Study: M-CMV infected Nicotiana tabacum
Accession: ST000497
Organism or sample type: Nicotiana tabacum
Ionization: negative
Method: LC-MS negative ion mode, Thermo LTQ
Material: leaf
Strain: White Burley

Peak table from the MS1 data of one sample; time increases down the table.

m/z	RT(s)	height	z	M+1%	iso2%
477.5	242	8.2e2	-	-	-
491.3	243	3.3e3	1	23	-
673.4	243	1.0e3	-	-	-
407.1	243	1.0e3	-	-	-
82.1	243	8.9e2	-	-	-
292.5	243	8.7e2	-	-	-
852.5	243	8.6e2	-	-	-
915.3	243	8.3e2	-	-	-
472.4	243	3.6e3	-	-	-
866.4	243	3.6e3	1	15	-
577.5	243	2.5e3	-	-	-
222.5	243	1.7e3	-	-	-
395.3	243	1.6e3	-	-	-
607.9	243	1.2e3	-	-	-
907.5	244	4.1e3	-	-	-
323.2	244	4.0e3	-	-	-
289.2	244	2.5e3	-	-	-
510.2	244	1.3e3	-	-	-
357.5	244	1.2e3	1	32	-
236.5	244	1.1e3	-	-	-
647.3	244	1.1e3	-	-	-
306.3	244	8.6e2	-	-	-
968.2	244	8.1e2	-	-	-
564.4	244	2.5e3	-	-	-
228.3	244	2.4e3	-	-	-
285.2	244	1.6e3	-	-	-
267.2	244	1.2e3	-	-	-
418.4	244	1.2e3	-	-	-
423.7	244	8.5e2	-	-	-
552.7	244	8.2e2	-	-	-
265.2	245	2.7e3	1	29	-
254.5	245	2.7e3	-	-	-
473.5	245	1.6e3	-	-	-
603.4	245	1.5e3	-	-	-
651.5	245	1.1e3	-	-	-
453.3	245	1.1e3	-	-	-
314.5	245	9.3e2	-	-	-
250.4	245	2.4e3	-	-	-
303.3	245	1.3e3	-	-	-
393.3	246	2.3e3	-	-	-
725.5	246	1.7e3	-	-	-
273.0	246	1.0e3	-	-	-
324.2	246	1.0e3	-	-	-
967.3	246	9.4e2	-	-	-
484.4	246	8.4e2	-	-	-
340.3	246	8.2e2	-	-	-
339.2	246	2.0e3	-	-	-
976.5	246	1.9e3	-	-	-
356.7	246	1.5e3	-	-	-
542.5	246	1.3e3	-	-	-
463.2	246	9.9e2	-	-	-
630.2	246	8.5e2	-	-	-
831.4	247	1.4e3	-	-	-
399.3	247	8.9e2	-	-	-
413.1	247	8.5e2	-	-	-
271.2	247	1.4e3	-	-	-
579.3	247	1.2e3	-	-	-
334.5	247	1.1e3	-	-	-
96.0	247	1.1e3	-	-	-
597.4	247	1.1e3	-	-	-
961.4	247	9.6e2	-	-	-
490.8	247	9.3e2	-	-	-
779.3	247	8.4e2	-	-	-
250.9	247	1.9e3	-	-	-
825.4	247	1.6e3	-	-	-
822.4	247	1.0e3	-	-	-
345.2	248	1.6e3	-	-	-
587.1	248	1.5e3	-	-	-
493.5	248	9.3e2	-	-	-
263.2	248	3.3e3	-	-	-
311.2	248	1.6e3	-	-	-
635.5	248	1.3e3	1	52	-
703.7	248	1.0e3	-	-	-
944.4	248	9.8e2	-	-	-
995.4	249	2.4e3	-	-	-
843.4	249	2.1e3	1	21	-
569.2	249	1.2e3	-	-	-
409.1	249	1.2e3	-	-	-
624.2	249	9.3e2	-	-	-
827.4	249	3.3e3	1	74	-
220.1	249	2.5e3	-	-	-
218.1	249	2.0e3	-	-	-
834.3	249	1.5e3	-	-	-
714.2	249	1.2e3	-	-	-
851.5	249	1.2e3	-	-	-
609.5	249	1.2e3	-	-	-
222.3	249	1.2e3	-	-	-
439.3	249	1.2e3	-	-	-
252.2	249	1.1e3	-	-	-
248.1	249	1.0e3	-	-	-
865.6	249	9.8e2	-	-	-
344.2	249	8.9e2	-	-	-
689.3	249	8.8e2	-	-	-
733.3	249	8.2e2	-	-	-
204.1	250	6.1e3	-	-	-
402.4	250	3.1e3	-	-	-
318.6	250	1.8e3	-	-	-
250.2	250	1.4e3	-	-	-
305.3	250	1.1e3	-	-	-
253.2	250	4.4e3	-	-	-
